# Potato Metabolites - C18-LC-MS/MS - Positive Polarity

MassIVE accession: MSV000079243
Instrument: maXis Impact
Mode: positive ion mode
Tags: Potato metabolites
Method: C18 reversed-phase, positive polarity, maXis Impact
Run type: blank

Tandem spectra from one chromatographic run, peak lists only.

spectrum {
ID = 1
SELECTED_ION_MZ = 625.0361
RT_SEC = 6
m/z,Relative intensity
622.028,100
623.031,40
540.003,18
558.016,7
477.989,6
393.970,5
455.988,5
413.973,5
541.010,4
475.996,4
}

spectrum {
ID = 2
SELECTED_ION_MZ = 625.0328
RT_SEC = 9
m/z,Relative intensity
622.029,100
623.031,38
540.005,18
477.990,7
558.016,6
455.986,5
541.009,5
393.970,5
475.993,4
331.954,3
}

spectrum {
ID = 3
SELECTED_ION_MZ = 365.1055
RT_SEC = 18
m/z,Relative intensity
203.053,100
365.102,51
185.040,15
106.084,10
164.031,8
240.886,7
182.025,6
178.972,6
262.979,6
116.037,6
}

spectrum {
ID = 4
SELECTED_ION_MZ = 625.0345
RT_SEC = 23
m/z,Relative intensity
622.029,100
623.031,42
540.007,18
477.987,9
558.014,8
393.970,6
475.994,5
541.003,5
455.985,4
331.952,4
}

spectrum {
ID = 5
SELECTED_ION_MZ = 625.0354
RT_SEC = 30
m/z,Relative intensity
622.029,100
623.032,46
540.005,19
477.992,9
393.970,8
541.009,7
558.015,7
455.986,5
331.954,5
475.994,4
}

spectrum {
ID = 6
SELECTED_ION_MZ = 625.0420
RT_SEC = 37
m/z,Relative intensity
622.028,100
623.032,40
540.005,18
477.988,9
558.018,7
393.970,5
541.010,5
475.991,5
455.988,4
415.971,4
}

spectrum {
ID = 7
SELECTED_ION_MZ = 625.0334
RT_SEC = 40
m/z,Relative intensity
622.029,100
623.031,41
540.006,15
477.991,8
558.015,6
475.993,5
541.011,5
393.971,5
413.976,5
289.945,3
}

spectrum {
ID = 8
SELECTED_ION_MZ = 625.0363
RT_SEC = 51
m/z,Relative intensity
622.029,100
623.030,38
540.006,17
477.989,8
558.018,7
475.993,7
541.007,5
393.970,5
413.976,4
455.988,4
}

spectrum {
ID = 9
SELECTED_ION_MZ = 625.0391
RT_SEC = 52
m/z,Relative intensity
622.029,100
623.031,42
540.005,21
477.989,10
558.014,8
455.986,6
541.008,6
475.991,5
393.969,5
413.976,4
}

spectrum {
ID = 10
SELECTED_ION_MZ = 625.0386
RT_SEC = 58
m/z,Relative intensity
622.029,100
623.032,38
540.004,21
477.989,8
541.013,5
558.017,5
393.970,5
455.985,4
415.970,4
475.993,4
}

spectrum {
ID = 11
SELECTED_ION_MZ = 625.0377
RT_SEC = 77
m/z,Relative intensity
622.029,100
623.031,41
540.005,16
477.991,8
558.015,6
455.985,5
475.993,5
393.969,5
541.009,4
331.950,3
}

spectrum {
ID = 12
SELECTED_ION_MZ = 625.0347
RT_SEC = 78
m/z,Relative intensity
622.029,100
623.031,38
540.005,16
558.016,8
477.988,7
393.971,6
541.009,5
455.986,5
475.994,4
413.973,4
}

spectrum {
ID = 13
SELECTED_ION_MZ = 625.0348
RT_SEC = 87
m/z,Relative intensity
622.029,100
623.032,44
540.008,19
477.992,9
558.016,8
393.969,5
541.009,5
455.990,4
475.993,4
413.978,4
}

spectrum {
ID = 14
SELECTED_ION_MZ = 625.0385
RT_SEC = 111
m/z,Relative intensity
622.029,100
623.034,39
540.005,17
477.990,8
558.019,8
475.993,6
393.970,6
455.985,6
541.009,4
415.976,4
}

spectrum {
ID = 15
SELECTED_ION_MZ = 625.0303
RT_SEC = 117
m/z,Relative intensity
622.028,100
623.031,37
540.005,16
477.986,8
475.993,7
558.018,6
455.986,5
541.008,4
393.969,4
351.957,3
}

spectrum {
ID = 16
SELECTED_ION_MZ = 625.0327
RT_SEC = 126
m/z,Relative intensity
622.028,100
623.032,39
540.003,16
477.990,7
558.015,6
455.990,6
475.993,5
393.969,5
541.013,5
331.955,4
}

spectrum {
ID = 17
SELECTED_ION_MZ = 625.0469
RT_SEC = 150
m/z,Relative intensity
622.028,100
623.031,45
540.005,23
477.988,9
558.017,9
541.007,7
475.994,6
455.989,6
393.972,5
413.980,5
}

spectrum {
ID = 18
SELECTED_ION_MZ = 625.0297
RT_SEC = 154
m/z,Relative intensity
622.029,100
623.032,33
540.006,16
477.988,8
475.995,5
558.016,5
393.970,5
541.008,4
415.973,3
455.984,3
}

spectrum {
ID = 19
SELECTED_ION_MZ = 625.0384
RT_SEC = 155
m/z,Relative intensity
622.028,100
623.031,45
540.005,18
477.988,10
558.016,8
541.010,6
475.993,6
393.971,5
455.987,5
415.972,4
}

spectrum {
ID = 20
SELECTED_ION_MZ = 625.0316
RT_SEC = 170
m/z,Relative intensity
622.030,100
623.032,40
540.004,18
477.989,7
558.018,7
393.968,6
541.010,5
455.989,5
475.991,5
413.977,4
}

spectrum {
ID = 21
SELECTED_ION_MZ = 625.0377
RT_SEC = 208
m/z,Relative intensity
622.029,100
623.032,41
540.005,25
558.011,10
477.990,9
541.007,6
393.972,5
415.977,5
331.955,4
475.992,4
}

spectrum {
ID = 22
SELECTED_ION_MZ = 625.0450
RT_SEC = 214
m/z,Relative intensity
622.029,100
623.032,48
540.006,18
477.987,9
558.016,8
393.970,8
541.007,5
475.993,5
331.953,5
455.986,5
}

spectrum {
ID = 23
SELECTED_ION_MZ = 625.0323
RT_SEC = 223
m/z,Relative intensity
622.029,100
623.033,40
540.006,20
477.990,7
558.019,6
541.004,6
475.994,6
393.971,5
455.986,4
331.958,4
}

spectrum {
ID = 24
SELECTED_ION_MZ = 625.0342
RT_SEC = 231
m/z,Relative intensity
622.028,100
623.032,40
540.003,17
477.990,6
558.016,6
541.011,6
475.992,6
393.972,5
413.976,4
455.990,3
}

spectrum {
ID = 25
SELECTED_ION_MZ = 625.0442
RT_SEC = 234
m/z,Relative intensity
622.028,100
623.031,43
540.004,18
558.017,9
477.987,7
455.987,6
393.971,6
541.007,5
475.995,5
415.969,4
}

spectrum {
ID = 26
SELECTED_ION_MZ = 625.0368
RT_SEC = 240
m/z,Relative intensity
622.029,100
623.032,35
540.007,19
477.991,6
558.016,5
541.008,5
475.992,5
393.971,4
455.985,3
415.972,3
}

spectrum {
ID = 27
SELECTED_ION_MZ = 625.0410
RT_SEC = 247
m/z,Relative intensity
622.029,100
623.031,42
540.007,18
477.990,9
558.020,7
475.998,6
541.012,5
393.969,5
413.976,4
415.974,3
}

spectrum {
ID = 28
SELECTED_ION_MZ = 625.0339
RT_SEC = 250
m/z,Relative intensity
622.030,100
623.031,39
540.006,15
558.018,8
477.986,7
541.006,6
393.968,5
455.984,4
475.992,4
415.974,4
}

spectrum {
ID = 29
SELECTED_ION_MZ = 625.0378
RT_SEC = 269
m/z,Relative intensity
622.029,100
623.031,38
540.005,14
477.987,8
558.014,7
475.994,5
541.009,5
393.970,5
455.985,4
413.978,3
}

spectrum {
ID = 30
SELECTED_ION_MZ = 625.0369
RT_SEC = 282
m/z,Relative intensity
622.029,100
623.030,40
540.006,18
477.990,6
558.019,5
413.973,5
393.974,4
475.992,4
541.001,3
455.989,3
}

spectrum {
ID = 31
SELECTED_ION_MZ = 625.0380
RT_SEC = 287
m/z,Relative intensity
622.030,100
623.031,42
540.007,18
393.968,7
558.019,6
477.989,6
455.989,5
541.009,5
475.994,4
413.974,4
}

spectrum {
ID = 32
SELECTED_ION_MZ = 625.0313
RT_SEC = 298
m/z,Relative intensity
622.028,100
623.030,40
540.006,20
477.991,8
558.014,5
475.991,5
455.990,5
415.969,4
413.981,4
393.971,4
}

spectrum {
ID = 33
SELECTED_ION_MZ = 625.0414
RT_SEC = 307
m/z,Relative intensity
622.028,100
623.031,40
540.004,19
477.989,7
558.016,7
393.967,6
455.989,6
541.007,5
475.992,5
415.967,4
}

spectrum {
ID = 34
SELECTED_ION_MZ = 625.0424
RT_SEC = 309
m/z,Relative intensity
622.029,100
623.032,37
540.007,17
475.996,7
477.990,6
558.017,5
331.952,5
413.977,5
393.972,5
541.009,3
}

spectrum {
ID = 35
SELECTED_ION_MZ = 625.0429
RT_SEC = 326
m/z,Relative intensity
622.029,100
623.033,42
540.006,20
477.990,8
558.017,7
541.009,7
393.969,5
455.989,5
475.991,4
331.955,4
}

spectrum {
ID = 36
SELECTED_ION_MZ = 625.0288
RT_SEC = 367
m/z,Relative intensity
622.029,100
623.033,51
540.006,17
558.016,7
477.989,7
475.994,7
541.010,6
393.973,6
455.992,6
413.980,5
}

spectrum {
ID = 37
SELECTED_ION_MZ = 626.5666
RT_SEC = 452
m/z,Relative intensity
623.035,100
624.036,72
541.007,21
542.011,20
625.035,18
86.095,15
479.005,13
621.999,13
494.590,12
478.975,12
}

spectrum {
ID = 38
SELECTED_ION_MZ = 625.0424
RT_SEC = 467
m/z,Relative intensity
622.029,100
623.033,46
540.007,21
477.990,9
393.969,9
541.008,7
558.014,7
475.994,6
413.974,5
455.983,4
}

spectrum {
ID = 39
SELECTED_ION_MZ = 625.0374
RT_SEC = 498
m/z,Relative intensity
622.029,100
623.031,37
540.004,17
477.990,9
558.017,6
541.007,5
393.971,4
413.979,4
475.991,3
351.956,3
}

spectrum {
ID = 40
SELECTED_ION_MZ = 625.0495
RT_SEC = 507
m/z,Relative intensity
622.029,100
623.030,41
540.005,19
477.990,11
558.015,7
475.993,7
541.011,7
393.972,6
455.991,5
415.974,3
}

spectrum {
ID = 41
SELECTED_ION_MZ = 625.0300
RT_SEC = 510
m/z,Relative intensity
622.031,100
623.032,38
540.005,19
477.989,7
558.020,6
541.010,5
413.970,5
475.987,5
393.970,5
455.992,4
}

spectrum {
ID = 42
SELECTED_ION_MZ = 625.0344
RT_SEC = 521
m/z,Relative intensity
622.030,100
623.032,35
540.004,22
477.988,7
455.987,6
393.970,6
475.996,5
541.011,5
558.016,4
559.025,3
}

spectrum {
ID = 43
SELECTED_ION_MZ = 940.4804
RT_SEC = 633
m/z,Relative intensity
664.623,100
324.129,61
665.629,46
162.077,32
760.188,32
486.176,27
145.055,22
280.270,22
487.178,22
261.039,21
}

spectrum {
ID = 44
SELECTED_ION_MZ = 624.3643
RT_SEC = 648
m/z,Relative intensity
622.029,100
540.006,16
477.990,8
558.014,6
393.968,5
455.984,5
475.995,5
415.971,3
289.944,3
186.962,2
}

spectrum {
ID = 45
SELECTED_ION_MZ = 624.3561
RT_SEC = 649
m/z,Relative intensity
622.028,100
540.005,20
558.013,8
477.990,8
455.987,5
475.995,5
393.971,4
289.940,3
541.010,3
413.978,3
}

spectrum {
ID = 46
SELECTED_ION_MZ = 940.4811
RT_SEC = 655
m/z,Relative intensity
664.621,100
162.074,55
665.629,51
324.127,49
486.182,40
666.631,22
298.276,22
760.191,19
261.038,18
280.263,17
}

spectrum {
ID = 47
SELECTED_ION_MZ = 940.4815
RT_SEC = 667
m/z,Relative intensity
664.620,100
665.627,63
324.128,43
162.077,41
486.181,34
922.245,28
280.262,15
144.066,15
598.136,14
298.274,14
}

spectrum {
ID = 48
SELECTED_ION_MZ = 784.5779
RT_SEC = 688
m/z,Relative intensity
184.072,100
306.116,14
784.569,12
601.531,9
184.113,8
661.392,8
185.070,8
603.528,8
493.830,7
782.530,7
}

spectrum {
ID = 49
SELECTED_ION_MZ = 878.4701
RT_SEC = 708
m/z,Relative intensity
305.980,100
878.465,18
105.112,17
576.540,17
146.989,16
780.696,16
283.999,15
575.489,15
303.999,13
425.089,12
}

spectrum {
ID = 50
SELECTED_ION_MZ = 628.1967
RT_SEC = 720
m/z,Relative intensity
355.069,100
285.009,68
299.066,54
223.065,50
356.073,41
359.024,39
357.068,37
267.001,33
429.100,31
371.102,30
}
